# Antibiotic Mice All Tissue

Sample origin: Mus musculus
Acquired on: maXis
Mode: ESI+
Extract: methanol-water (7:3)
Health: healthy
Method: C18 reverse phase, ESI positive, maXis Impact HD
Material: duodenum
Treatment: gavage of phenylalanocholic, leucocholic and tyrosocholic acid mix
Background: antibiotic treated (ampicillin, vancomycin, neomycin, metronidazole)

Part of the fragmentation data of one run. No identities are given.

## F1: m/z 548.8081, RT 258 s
[86.102] 4, [120.089] 5, [129.103] 9, [159.090] 7, [173.126] 5, [183.153] 5, [185.161] 8, [187.105] 7, [199.110] 5, [201.118] 4, [215.101] 5, [217.135] 5, [220.109] 5, [237.137] 4, [247.100] 5, [263.137] 100, [264.141] 21, [494.271] 10

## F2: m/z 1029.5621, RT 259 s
[126.017] 2, [460.256] 4, [462.260] 7, [478.265] 10, [479.272] 6, [480.278] 32, [481.281] 12, [482.266] 4, [496.197] 3, [496.273] 100, [497.277] 25, [498.282] 14, [499.286] 2, [514.283] 12, [515.283] 6, [516.292] 2, [517.307] 3, [1029.570] 3

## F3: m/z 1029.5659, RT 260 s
[462.262] 12, [463.265] 4, [480.271] 42, [481.279] 11, [496.267] 100, [497.271] 31, [498.279] 26, [499.281] 6, [514.279] 15, [515.317] 5, [516.292] 15, [517.300] 5, [1009.553] 5, [1011.563] 9, [1012.552] 5, [1027.511] 5, [1027.552] 6, [1029.557] 12

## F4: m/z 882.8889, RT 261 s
[250.119] 49, [388.096] 25, [438.184] 21, [441.200] 26, [473.190] 21, [501.183] 75, [502.180] 15, [572.218] 86, [573.221] 19, [643.257] 100, [644.254] 28, [696.273] 17, [756.336] 79, [757.335] 24, [811.302] 43, [855.408] 52, [856.406] 23, [882.892] 26

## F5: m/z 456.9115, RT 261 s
[86.096] 29, [110.071] 15, [120.080] 22, [129.099] 26, [130.065] 15, [147.109] 14, [183.148] 49, [184.153] 13, [211.142] 28, [226.154] 30, [229.119] 28, [244.163] 100, [255.143] 23, [272.168] 25, [326.167] 48, [327.167] 13, [342.198] 15, [439.255] 41

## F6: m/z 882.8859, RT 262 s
[147.110] 36, [250.120] 43, [388.095] 35, [438.180] 28, [473.179] 26, [480.276] 18, [496.268] 59, [501.180] 87, [502.183] 19, [572.213] 100, [573.219] 31, [643.252] 98, [644.253] 25, [696.273] 18, [756.341] 58, [811.303] 40, [855.401] 39, [856.413] 25

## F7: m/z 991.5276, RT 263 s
[126.024] 3, [335.232] 6, [336.237] 3, [460.250] 11, [462.267] 18, [463.269] 8, [464.279] 30, [465.285] 6, [476.244] 3, [478.256] 38, [479.262] 10, [480.270] 18, [496.268] 100, [497.267] 17, [498.208] 3, [498.281] 30, [499.281] 8, [516.282] 3

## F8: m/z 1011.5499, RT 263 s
[460.247] 22, [461.251] 7, [462.263] 66, [463.265] 14, [464.277] 61, [465.279] 13, [478.259] 45, [479.262] 12, [480.273] 76, [481.277] 16, [482.289] 13, [496.268] 100, [497.271] 32, [498.283] 78, [499.285] 17, [514.279] 27, [515.283] 7, [516.293] 24

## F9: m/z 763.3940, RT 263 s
[337.248] 12, [338.256] 6, [460.248] 11, [462.263] 100, [463.267] 25, [464.277] 44, [465.279] 15, [478.260] 12, [480.273] 61, [481.278] 32, [482.280] 8, [496.271] 12, [497.268] 8, [498.284] 61, [499.287] 21, [500.279] 6, [514.278] 10, [516.297] 30

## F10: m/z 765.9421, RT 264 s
[337.250] 10, [462.263] 100, [463.266] 35, [464.271] 19, [465.276] 4, [478.258] 3, [480.273] 70, [481.276] 20, [482.277] 8, [496.271] 4, [498.284] 63, [499.287] 19, [500.289] 7, [516.293] 35, [517.299] 10, [518.297] 3

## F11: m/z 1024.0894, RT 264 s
[462.264] 32, [463.264] 8, [480.275] 58, [481.282] 9, [482.282] 6, [496.260] 10, [498.283] 92, [499.287] 29, [500.281] 10, [516.295] 100, [517.297] 37, [518.297] 13, [1013.558] 7, [1013.589] 6, [1015.590] 43, [1016.597] 26, [1017.586] 13, [1018.586] 7

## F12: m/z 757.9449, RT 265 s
[203.080] 7, [227.169] 10, [229.148] 10, [319.253] 7, [337.247] 20, [338.254] 9, [462.261] 100, [463.265] 27, [464.208] 10, [464.278] 86, [465.274] 35, [480.276] 44, [482.289] 19, [483.294] 11, [498.283] 38, [499.282] 10, [500.294] 15, [516.290] 26
